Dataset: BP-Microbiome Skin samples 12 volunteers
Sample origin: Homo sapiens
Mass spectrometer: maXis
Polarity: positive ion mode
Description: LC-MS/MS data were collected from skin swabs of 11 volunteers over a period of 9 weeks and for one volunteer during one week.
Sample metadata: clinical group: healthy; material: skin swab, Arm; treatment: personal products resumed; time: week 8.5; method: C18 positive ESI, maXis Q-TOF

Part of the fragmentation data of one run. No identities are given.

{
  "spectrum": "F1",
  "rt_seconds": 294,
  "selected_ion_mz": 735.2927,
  "data": [[183.113,38],[193.129,49],[209.129,60],[268.170,38],[335.216,40],[347.068,45],[366.167,49],[385.083,44],[482.220,45],[485.245,42],[523.055,51],[563.197,41],[596.332,43],[614.917,51],[643.226,55],[711.421,40],[732.342,42],[735.292,100]]
}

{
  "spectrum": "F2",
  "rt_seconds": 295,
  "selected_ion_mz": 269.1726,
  "data": [[116.002,29],[138.065,41],[140.072,44],[180.104,26],[210.122,27],[210.904,27],[223.137,100],[224.131,19],[227.957,42],[247.080,47],[267.126,25],[269.170,74]]
}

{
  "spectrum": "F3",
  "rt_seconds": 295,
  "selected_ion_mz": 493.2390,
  "data": [[93.069,30],[119.088,23],[155.108,24],[179.145,32],[192.942,24],[195.135,21],[228.161,27],[239.142,32],[251.134,22],[283.090,21],[312.962,22],[374.219,28],[397.280,31],[427.216,31],[455.292,20],[475.343,25],[491.351,22],[493.241,100]]
}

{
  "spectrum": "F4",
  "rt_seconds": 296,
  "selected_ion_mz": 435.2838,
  "data": [[99.079,32],[116.077,27],[139.050,38],[141.151,30],[191.074,27],[200.070,35],[208.061,27],[231.098,27],[258.131,29],[264.239,28],[280.134,36],[329.179,34],[336.214,32],[350.171,32],[378.240,28],[433.245,36],[433.290,29],[435.281,100]]
}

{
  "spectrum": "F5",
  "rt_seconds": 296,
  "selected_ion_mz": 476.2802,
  "data": [[177.007,46],[192.122,59],[221.153,41],[242.920,47],[251.165,38],[253.144,47],[276.169,50],[308.065,66],[331.198,48],[335.183,48],[346.198,40],[359.265,44],[441.255,60],[453.677,65],[463.194,41],[464.230,42],[473.307,47],[476.277,100]]
}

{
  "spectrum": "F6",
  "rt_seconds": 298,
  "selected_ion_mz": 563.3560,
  "data": [[125.100,72],[140.067,56],[143.075,70],[143.121,83],[163.117,66],[167.119,63],[255.166,52],[298.166,60],[309.665,54],[317.182,56],[340.070,68],[360.234,57],[429.232,63],[498.063,61],[525.371,78],[547.349,62],[561.334,100],[563.349,98]]
}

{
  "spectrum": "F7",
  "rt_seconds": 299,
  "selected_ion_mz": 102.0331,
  "data": [[79.013,73],[88.024,100],[89.995,49]]
}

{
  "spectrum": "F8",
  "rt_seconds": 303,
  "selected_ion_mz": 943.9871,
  "data": [[167.068,40],[178.170,33],[194.167,38],[209.094,35],[239.127,39],[315.111,32],[338.101,34],[354.110,41],[380.273,35],[418.176,41],[421.381,32],[466.246,33],[559.274,32],[619.827,35],[639.129,42],[729.945,39],[893.787,32],[943.996,100]]
}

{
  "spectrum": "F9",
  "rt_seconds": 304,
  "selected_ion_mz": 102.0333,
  "data": [[79.017,39],[87.983,40],[88.023,100],[91.026,33],[97.030,74]]
}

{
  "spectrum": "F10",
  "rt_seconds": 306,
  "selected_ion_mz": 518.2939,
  "data": [[109.102,66],[139.111,70],[143.114,80],[149.094,72],[265.138,78],[271.121,72],[306.180,66],[319.204,78],[333.200,67],[349.186,100],[384.732,77],[397.236,69],[418.224,73],[485.337,71],[499.315,71],[502.242,81],[507.500,87],[509.768,73]]
}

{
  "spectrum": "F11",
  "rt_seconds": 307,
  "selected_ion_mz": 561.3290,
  "data": [[147.084,56],[149.813,72],[153.089,53],[177.083,53],[189.103,69],[214.114,55],[245.139,100],[277.151,58],[297.210,57],[350.230,62],[355.209,54],[365.129,62],[369.259,55],[387.233,57],[525.203,64],[525.306,93],[553.183,79],[558.160,56]]
}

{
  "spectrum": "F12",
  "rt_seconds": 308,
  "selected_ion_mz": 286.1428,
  "data": [[109.065,33],[123.127,35],[135.047,48],[171.046,33],[175.094,29],[184.903,40],[202.049,33],[202.852,23],[225.221,38],[226.111,49],[236.169,40],[237.044,30],[240.256,23],[241.218,36],[244.179,39],[254.246,21],[267.191,23],[286.146,100]]
}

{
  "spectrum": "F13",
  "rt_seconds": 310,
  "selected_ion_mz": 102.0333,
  "data": [[79.020,51],[88.023,100],[88.103,20],[97.028,23]]
}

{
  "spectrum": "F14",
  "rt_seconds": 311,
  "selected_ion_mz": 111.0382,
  "data": [[74.980,83],[87.003,50],[99.008,83],[100.014,95],[105.013,100]]
}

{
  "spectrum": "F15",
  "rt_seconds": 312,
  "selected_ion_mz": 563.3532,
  "data": [[123.040,38],[125.096,43],[153.092,38],[155.103,36],[278.888,37],[279.087,34],[295.188,43],[309.148,44],[387.236,37],[399.188,36],[449.242,41],[529.339,91],[530.318,36],[531.298,35],[561.311,38],[561.332,46],[561.406,36],[563.358,100]]
}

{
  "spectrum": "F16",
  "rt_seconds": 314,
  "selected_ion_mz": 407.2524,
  "data": [[121.040,32],[126.051,16],[139.052,16],[163.079,15],[173.088,14],[227.060,17],[261.104,16],[281.254,12],[307.152,18],[319.098,13],[324.235,19],[345.160,13],[373.216,15],[373.262,13],[389.247,52],[390.247,14],[391.280,13],[407.252,100]]
}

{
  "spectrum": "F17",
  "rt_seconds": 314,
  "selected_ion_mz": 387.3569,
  "data": [[93.071,17],[153.129,13],[245.112,18],[257.034,13],[268.265,100],[268.296,13],[268.305,17],[269.268,32],[270.271,17],[293.203,13],[307.228,15],[323.194,15],[327.138,12],[344.868,12],[347.142,12],[358.437,14],[370.130,12],[387.356,43]]
}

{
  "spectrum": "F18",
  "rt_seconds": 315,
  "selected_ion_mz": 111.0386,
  "data": [[88.023,46],[97.027,53],[98.028,10],[99.014,100],[99.089,15],[100.034,41],[105.873,20],[106.010,8],[108.851,30]]
}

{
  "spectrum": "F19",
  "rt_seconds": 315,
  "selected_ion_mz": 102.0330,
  "data": [[79.017,54],[84.963,52],[88.022,97],[94.069,13],[97.027,100]]
}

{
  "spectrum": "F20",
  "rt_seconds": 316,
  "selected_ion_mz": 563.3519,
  "data": [[90.979,56],[123.118,48],[141.054,46],[241.154,41],[245.134,41],[287.182,41],[291.185,50],[293.214,53],[340.100,49],[343.264,41],[391.205,50],[448.274,44],[449.251,42],[451.111,46],[543.318,59],[561.306,100],[561.338,81],[563.353,74]]
}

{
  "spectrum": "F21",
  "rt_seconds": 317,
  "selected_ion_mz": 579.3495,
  "data": [[123.039,75],[171.098,44],[199.109,45],[286.164,60],[297.158,54],[318.171,51],[325.106,56],[359.261,56],[363.221,50],[370.218,50],[375.208,47],[377.236,100],[387.236,58],[558.359,44],[576.227,46],[577.119,47],[577.332,47],[577.381,48]]
}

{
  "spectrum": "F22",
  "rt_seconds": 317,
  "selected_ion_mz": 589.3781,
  "data": [[89.064,34],[107.085,32],[172.103,33],[227.128,50],[229.147,37],[241.138,33],[245.136,56],[247.158,32],[277.185,37],[293.179,33],[357.241,32],[361.235,32],[387.239,100],[401.253,34],[415.232,34],[416.182,32],[429.240,42],[575.345,49]]
}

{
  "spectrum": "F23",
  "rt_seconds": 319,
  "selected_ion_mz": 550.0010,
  "data": [[117.058,47],[123.041,43],[173.127,43],[177.115,48],[198.048,54],[222.076,51],[224.113,51],[226.147,45],[233.148,44],[328.159,49],[347.257,51],[445.709,43],[491.303,43],[519.011,47],[533.357,46],[541.496,57],[548.266,49],[548.358,100]]
}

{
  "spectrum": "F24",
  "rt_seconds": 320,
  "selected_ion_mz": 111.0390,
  "data": [[87.002,84],[96.011,65],[99.012,100],[100.034,65]]
}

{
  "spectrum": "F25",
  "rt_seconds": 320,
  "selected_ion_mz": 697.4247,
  "data": [[122.066,39],[164.106,38],[189.087,35],[204.091,33],[209.120,40],[217.153,35],[225.090,33],[333.159,35],[359.209,36],[376.861,38],[382.152,36],[419.331,44],[492.317,42],[509.314,37],[631.158,38],[679.416,49],[695.375,33],[697.429,100]]
}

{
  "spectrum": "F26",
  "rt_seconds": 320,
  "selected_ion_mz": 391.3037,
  "data": [[81.067,40],[144.979,48],[168.041,54],[173.106,46],[225.061,67],[227.132,57],[265.141,50],[275.192,50],[299.262,100],[317.076,47],[335.303,42],[337.275,40],[338.277,49],[356.298,40],[374.238,44],[376.256,40],[389.202,43],[389.265,73]]
}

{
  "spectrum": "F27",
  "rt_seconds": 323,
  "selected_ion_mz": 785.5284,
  "data": [[123.045,18],[159.070,15],[196.130,14],[268.260,100],[269.265,15],[301.023,12],[319.051,11],[320.224,12],[371.225,14],[371.327,63],[379.068,18],[393.309,15],[441.197,12],[463.169,12],[511.107,12],[512.335,12],[605.655,12],[783.368,12]]
}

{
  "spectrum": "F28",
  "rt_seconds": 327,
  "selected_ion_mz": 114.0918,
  "data": [[83.035,19],[110.105,25],[114.093,100]]
}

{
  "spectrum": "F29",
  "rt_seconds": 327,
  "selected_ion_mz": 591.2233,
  "data": [[159.100,53],[167.104,72],[171.101,53],[208.121,56],[209.112,53],[227.123,90],[249.109,64],[283.140,56],[356.231,55],[369.224,82],[379.223,57],[392.197,54],[416.345,56],[424.161,63],[439.237,60],[504.339,53],[535.196,74],[557.325,100]]
}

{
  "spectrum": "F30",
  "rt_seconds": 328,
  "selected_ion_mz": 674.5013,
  "data": [[117.088,100],[121.890,49],[167.107,56],[199.168,71],[216.106,66],[225.180,46],[271.226,56],[283.150,49],[292.231,53],[293.929,50],[299.098,46],[331.318,48],[334.198,47],[468.278,54],[538.166,50],[644.553,71],[659.462,53],[674.503,67]]
}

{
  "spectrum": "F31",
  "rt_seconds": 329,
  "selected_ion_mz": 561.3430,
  "data": [[113.108,61],[122.075,73],[127.071,64],[129.071,71],[155.102,61],[188.091,56],[223.102,58],[324.253,61],[363.210,61],[405.300,55],[426.083,55],[479.291,55],[522.341,60],[525.376,60],[542.616,67],[543.144,60],[559.318,66],[561.344,100]]
}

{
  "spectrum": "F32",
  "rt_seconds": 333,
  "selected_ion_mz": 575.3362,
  "data": [[141.092,52],[141.993,52],[172.939,62],[227.127,90],[228.131,66],[229.145,61],[245.138,91],[246.902,49],[259.078,52],[311.128,68],[386.274,58],[387.242,58],[399.224,57],[438.262,58],[494.326,58],[509.105,56],[537.313,50],[557.327,100]]
}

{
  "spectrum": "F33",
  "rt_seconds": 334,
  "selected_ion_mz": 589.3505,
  "data": [[120.957,33],[149.126,12],[154.937,13],[163.074,12],[189.114,11],[190.948,16],[223.067,12],[245.131,12],[284.180,11],[286.180,17],[289.145,100],[290.146,24],[290.178,12],[306.173,15],[307.165,20],[359.153,16],[475.347,13],[535.268,12]]
}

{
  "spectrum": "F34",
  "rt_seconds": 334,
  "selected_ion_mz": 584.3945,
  "data": [[113.062,25],[154.927,20],[197.226,30],[227.162,24],[245.137,21],[284.189,100],[285.193,63],[286.189,25],[289.139,19],[308.173,23],[309.186,23],[341.138,22],[341.193,22],[379.138,24],[440.249,27],[442.158,21],[503.375,20],[582.390,19]]
}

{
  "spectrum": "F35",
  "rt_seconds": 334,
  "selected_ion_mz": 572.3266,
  "data": [[75.042,31],[125.093,44],[133.084,21],[135.119,23],[153.092,21],[165.095,21],[187.118,21],[189.112,37],[275.218,21],[279.187,22],[289.144,100],[290.158,36],[291.151,26],[307.150,22],[383.209,21],[519.325,32],[521.338,20],[542.338,35]]
}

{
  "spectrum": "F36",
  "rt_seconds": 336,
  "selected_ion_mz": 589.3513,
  "data": [[120.954,81],[135.082,50],[171.098,50],[192.952,56],[195.115,44],[207.113,56],[209.155,52],[227.123,43],[239.124,43],[278.175,44],[284.141,52],[285.197,51],[289.144,100],[289.172,73],[290.148,62],[341.131,43],[553.338,67],[555.307,49]]
}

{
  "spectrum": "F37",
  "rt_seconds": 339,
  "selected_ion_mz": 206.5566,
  "data": [[105.033,99],[153.969,61],[166.037,55],[174.091,100],[189.131,29],[199.252,8]]
}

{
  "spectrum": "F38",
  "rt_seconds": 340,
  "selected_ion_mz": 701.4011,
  "data": [[153.089,12],[163.003,67],[259.206,12],[336.989,19],[340.217,15],[341.223,19],[345.171,100],[346.176,13],[347.166,18],[361.133,12],[379.146,15],[380.160,13],[397.150,32],[501.145,22],[519.147,15],[543.325,13],[667.355,23],[683.310,41]]
}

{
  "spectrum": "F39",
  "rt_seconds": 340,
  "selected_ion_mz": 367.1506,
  "data": [[111.077,6],[130.049,6],[147.077,9],[161.097,8],[166.968,6],[166.994,7],[171.134,10],[245.150,7],[296.241,8],[311.354,13],[316.726,4],[332.205,7],[337.279,6],[341.127,5],[362.191,5],[365.130,24],[367.150,100]]
}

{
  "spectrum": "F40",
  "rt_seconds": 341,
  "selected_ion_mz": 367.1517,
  "data": [[99.077,26],[108.087,24],[114.094,11],[142.942,15],[166.983,16],[169.969,14],[183.176,18],[184.171,21],[185.000,15],[198.860,18],[267.188,20],[307.141,22],[314.314,20],[333.246,16],[343.205,17],[349.202,15],[365.137,17],[367.152,100]]
}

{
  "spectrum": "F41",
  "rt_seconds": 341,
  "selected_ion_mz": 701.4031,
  "data": [[121.102,14],[163.002,36],[179.108,11],[183.177,15],[223.134,12],[342.223,22],[345.166,100],[346.176,13],[347.173,24],[361.131,11],[367.153,12],[379.145,13],[431.203,11],[501.149,11],[545.286,12],[667.350,12],[683.306,16],[685.308,11]]
}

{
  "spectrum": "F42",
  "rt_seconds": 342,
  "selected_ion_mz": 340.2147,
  "data": [[95.097,25],[109.112,19],[110.101,23],[113.924,26],[143.102,27],[158.048,97],[158.071,38],[165.167,20],[172.798,22],[183.175,100],[184.175,27],[231.166,24],[250.114,22],[321.178,24],[323.184,21],[337.170,26],[338.117,26],[340.211,37]]
}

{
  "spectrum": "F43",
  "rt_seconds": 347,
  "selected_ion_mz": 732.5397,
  "data": [[141.090,48],[226.150,47],[227.165,53],[233.178,55],[255.052,52],[267.175,55],[272.862,55],[299.146,45],[335.194,56],[419.205,66],[421.287,47],[465.302,47],[483.316,55],[526.206,45],[587.356,54],[681.357,47],[696.458,47],[732.546,100]]
}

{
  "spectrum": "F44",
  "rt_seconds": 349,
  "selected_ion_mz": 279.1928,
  "data": [[159.097,96],[169.045,100],[177.968,61],[194.979,60],[198.174,31],[223.070,66],[227.186,69],[234.136,24],[238.942,74],[252.014,47],[277.211,71]]
}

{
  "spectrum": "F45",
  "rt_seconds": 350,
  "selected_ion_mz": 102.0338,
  "data": [[88.022,90],[89.952,47],[97.028,66],[98.024,84],[100.032,100]]
}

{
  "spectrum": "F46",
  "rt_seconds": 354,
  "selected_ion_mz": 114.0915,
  "data": [[86.093,27],[91.541,22],[114.093,100]]
}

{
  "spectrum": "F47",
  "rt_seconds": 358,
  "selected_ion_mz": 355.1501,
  "data": [[107.116,21],[142.940,25],[163.099,21],[167.104,22],[169.195,25],[196.136,25],[263.206,22],[274.849,20],[300.130,23],[313.286,21],[314.174,20],[321.239,22],[326.161,33],[331.192,20],[331.298,27],[335.158,26],[339.228,22],[355.152,100]]
}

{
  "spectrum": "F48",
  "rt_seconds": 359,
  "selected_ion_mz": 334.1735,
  "data": [[99.064,24],[149.061,25],[177.055,20],[189.031,18],[227.031,19],[230.009,20],[231.228,19],[253.216,100],[254.213,30],[256.222,20],[257.216,19],[280.135,20],[292.071,20],[294.216,20],[315.179,12],[317.243,25],[322.938,21],[332.191,15]]
}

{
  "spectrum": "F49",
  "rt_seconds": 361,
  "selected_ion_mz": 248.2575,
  "data": [[109.063,61],[140.062,69],[148.004,66],[169.801,9],[213.223,67],[226.959,52],[230.223,27],[232.112,52],[235.056,100]]
}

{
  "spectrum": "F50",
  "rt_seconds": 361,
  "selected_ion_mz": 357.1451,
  "data": [[207.142,43],[213.148,54],[263.236,41],[264.007,61],[288.925,52],[292.200,35],[293.217,28],[298.205,36],[309.171,47],[322.256,39],[323.177,42],[332.199,29],[332.300,44],[339.250,60],[355.021,41],[355.103,53],[355.150,100],[355.223,31]]
}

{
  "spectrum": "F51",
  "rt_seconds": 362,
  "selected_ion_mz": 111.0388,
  "data": [[74.980,100],[87.009,79],[88.004,74],[88.021,78],[96.007,94],[99.018,44],[100.018,46],[100.038,42],[106.032,71]]
}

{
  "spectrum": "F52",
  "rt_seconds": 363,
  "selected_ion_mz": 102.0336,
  "data": [[79.018,56],[87.959,21],[88.024,100],[88.086,10],[90.016,7],[97.030,36]]
}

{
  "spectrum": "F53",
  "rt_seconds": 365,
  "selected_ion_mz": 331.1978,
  "data": [[105.072,20],[113.079,27],[149.061,100],[151.094,24],[184.061,18],[185.033,13],[208.098,24],[224.137,14],[225.090,15],[260.879,24],[295.195,16],[298.088,17],[314.089,15],[315.055,22],[331.195,33]]
}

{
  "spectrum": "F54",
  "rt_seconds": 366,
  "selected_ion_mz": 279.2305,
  "data": [[90.981,86],[97.099,15],[109.103,100],[111.086,12],[121.097,73],[123.116,45],[137.130,53],[147.113,56],[149.019,46],[151.133,40],[163.035,50],[163.074,48],[175.044,66],[181.928,16],[192.150,34],[220.934,40],[261.223,19]]
}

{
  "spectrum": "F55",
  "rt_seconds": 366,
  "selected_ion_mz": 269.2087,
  "data": [[85.098,25],[98.102,38],[100.874,24],[109.100,31],[127.071,27],[137.123,12],[205.203,32],[223.206,24],[225.063,35],[235.202,21],[235.986,28],[236.133,24],[251.209,31],[252.209,11],[252.234,24],[253.046,20],[269.205,100]]
}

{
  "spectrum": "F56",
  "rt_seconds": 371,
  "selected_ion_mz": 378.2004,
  "data": [[212.170,19],[217.945,8],[220.937,26],[225.174,13],[266.250,17],[297.239,100],[298.112,15],[298.241,29],[310.064,9],[310.902,16],[322.220,11],[327.217,12],[333.163,15],[345.240,14],[357.204,18],[361.182,13],[363.271,12],[363.305,18]]
}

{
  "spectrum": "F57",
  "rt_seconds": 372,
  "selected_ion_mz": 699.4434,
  "data": [[107.081,25],[115.075,25],[198.146,23],[219.132,27],[271.102,24],[328.913,27],[352.157,29],[369.240,31],[372.237,23],[404.852,25],[415.222,26],[451.335,23],[482.818,23],[560.333,25],[586.350,25],[600.461,24],[697.408,23],[699.439,100]]
}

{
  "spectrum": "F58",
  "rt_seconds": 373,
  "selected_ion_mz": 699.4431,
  "data": [[99.079,34],[123.043,32],[225.180,43],[247.130,49],[290.185,34],[295.225,40],[301.109,36],[319.282,35],[341.274,44],[392.264,36],[439.316,38],[443.199,48],[565.375,32],[619.348,32],[649.428,35],[649.509,34],[697.497,32],[699.451,100]]
}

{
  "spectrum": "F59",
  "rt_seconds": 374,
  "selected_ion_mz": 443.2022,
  "data": [[142.937,10],[147.081,9],[151.111,10],[157.130,11],[209.115,9],[256.018,11],[259.132,9],[311.136,9],[345.285,9],[363.308,9],[379.359,9],[382.284,11],[401.172,11],[402.200,9],[417.737,10],[419.179,15],[422.186,10],[443.205,100]]
}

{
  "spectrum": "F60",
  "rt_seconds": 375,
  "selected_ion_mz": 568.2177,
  "data": [[107.085,35],[149.061,95],[150.059,35],[193.085,100],[193.116,36],[194.084,32],[233.085,42],[243.183,31],[341.099,51],[342.107,40],[357.215,33],[369.232,31],[492.833,40],[515.241,34],[527.242,35],[547.513,42],[565.359,35],[566.351,32]]
}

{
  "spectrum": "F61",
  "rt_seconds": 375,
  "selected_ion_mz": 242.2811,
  "data": [[129.096,27],[160.089,20],[201.072,26],[225.081,24],[242.283,100]]
}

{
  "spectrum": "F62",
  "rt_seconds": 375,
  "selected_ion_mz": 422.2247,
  "data": [[122.015,5],[141.125,4],[149.109,3],[165.062,4],[208.061,4],[216.124,3],[227.057,3],[231.201,4],[245.190,3],[253.914,3],[322.312,16],[326.110,4],[341.265,100],[342.269,31],[343.278,3],[344.289,4],[382.155,4],[404.160,3]]
}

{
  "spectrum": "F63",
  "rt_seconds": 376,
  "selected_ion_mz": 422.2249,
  "data": [[129.062,8],[129.094,6],[143.037,8],[236.970,6],[322.306,5],[341.265,100],[341.331,5],[342.267,19],[342.298,6],[343.271,5],[345.241,5],[360.925,7],[365.141,6],[370.084,6],[403.864,5],[404.200,5],[407.286,6],[419.180,6]]
}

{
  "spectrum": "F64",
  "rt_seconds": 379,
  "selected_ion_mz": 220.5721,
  "data": [[105.033,89],[113.060,47],[160.994,40],[163.074,30],[163.150,34],[179.001,77],[197.008,16],[200.011,39],[201.185,40],[209.065,49],[210.062,41],[215.022,32],[218.079,100]]
}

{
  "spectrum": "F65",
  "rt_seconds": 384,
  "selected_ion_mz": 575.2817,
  "data": [[125.025,9],[240.087,6],[245.132,7],[283.117,6],[330.165,7],[365.745,7],[387.299,6],[395.171,6],[439.166,7],[455.330,17],[479.347,7],[496.422,7],[500.160,6],[517.274,7],[538.272,7],[539.227,6],[573.415,6],[575.283,100]]
}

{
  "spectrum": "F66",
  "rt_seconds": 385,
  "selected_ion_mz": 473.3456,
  "data": [[149.094,45],[153.085,41],[163.112,44],[183.075,46],[187.143,60],[195.179,56],[201.165,47],[210.119,51],[275.129,42],[282.084,54],[283.124,49],[283.927,56],[290.029,40],[297.087,49],[359.222,51],[431.282,59],[439.182,44],[473.350,100]]
}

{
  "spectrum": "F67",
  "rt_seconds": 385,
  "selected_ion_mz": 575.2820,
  "data": [[123.118,5],[133.086,6],[163.114,6],[168.033,5],[209.112,5],[241.157,6],[284.182,8],[287.146,6],[293.212,6],[368.992,5],[449.723,5],[456.374,5],[495.330,8],[495.385,5],[495.494,6],[547.587,5],[555.450,6],[575.281,100]]
}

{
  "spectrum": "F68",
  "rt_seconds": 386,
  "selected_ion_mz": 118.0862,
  "data": [[84.955,15],[118.086,100]]
}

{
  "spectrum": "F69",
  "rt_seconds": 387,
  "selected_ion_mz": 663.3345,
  "data": [[189.134,6],[193.030,5],[251.156,5],[278.872,5],[283.117,6],[294.151,5],[295.229,5],[309.127,7],[341.322,6],[355.032,5],[365.122,6],[384.179,5],[477.122,5],[543.384,20],[544.382,11],[561.399,7],[563.413,8],[663.337,100]]
}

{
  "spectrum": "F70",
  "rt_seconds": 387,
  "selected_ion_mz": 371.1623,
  "data": [[97.062,37],[161.132,36],[181.157,26],[189.166,35],[214.039,26],[221.183,29],[268.258,23],[281.167,37],[297.165,18],[309.284,29],[310.313,24],[335.198,45],[337.101,30],[337.199,24],[355.313,27],[358.057,25],[369.385,29],[371.163,100]]
}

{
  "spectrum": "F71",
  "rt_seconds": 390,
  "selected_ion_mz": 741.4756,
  "data": [[85.025,28],[133.083,37],[175.092,23],[177.111,33],[207.107,25],[301.268,34],[337.196,42],[356.063,28],[400.011,29],[442.317,26],[455.335,24],[483.369,27],[484.355,27],[627.465,35],[644.490,100],[645.493,59],[646.497,23],[649.442,35]]
}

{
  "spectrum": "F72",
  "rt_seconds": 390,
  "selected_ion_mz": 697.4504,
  "data": [[89.066,52],[117.091,48],[140.067,58],[179.116,49],[192.095,48],[203.144,46],[217.186,45],[258.298,58],[385.232,46],[387.240,48],[486.916,45],[555.108,44],[577.359,45],[597.518,50],[600.469,100],[601.474,54],[624.390,44],[694.613,44]]
}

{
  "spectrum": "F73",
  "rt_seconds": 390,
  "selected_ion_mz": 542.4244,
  "data": [[109.064,56],[133.098,56],[177.102,54],[188.107,49],[199.211,48],[249.184,71],[259.129,50],[287.253,54],[293.159,67],[295.714,50],[498.490,50],[507.492,46],[513.849,49],[523.372,72],[524.279,48],[525.368,60],[539.359,54],[542.421,100]]
}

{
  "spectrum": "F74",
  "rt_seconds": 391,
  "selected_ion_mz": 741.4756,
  "data": [[123.083,34],[133.092,35],[151.116,32],[159.107,33],[239.152,28],[303.141,32],[319.201,28],[325.228,28],[397.276,29],[414.234,29],[520.318,31],[539.210,33],[644.492,100],[645.491,55],[649.452,29],[682.459,33],[700.446,28],[739.443,38]]
}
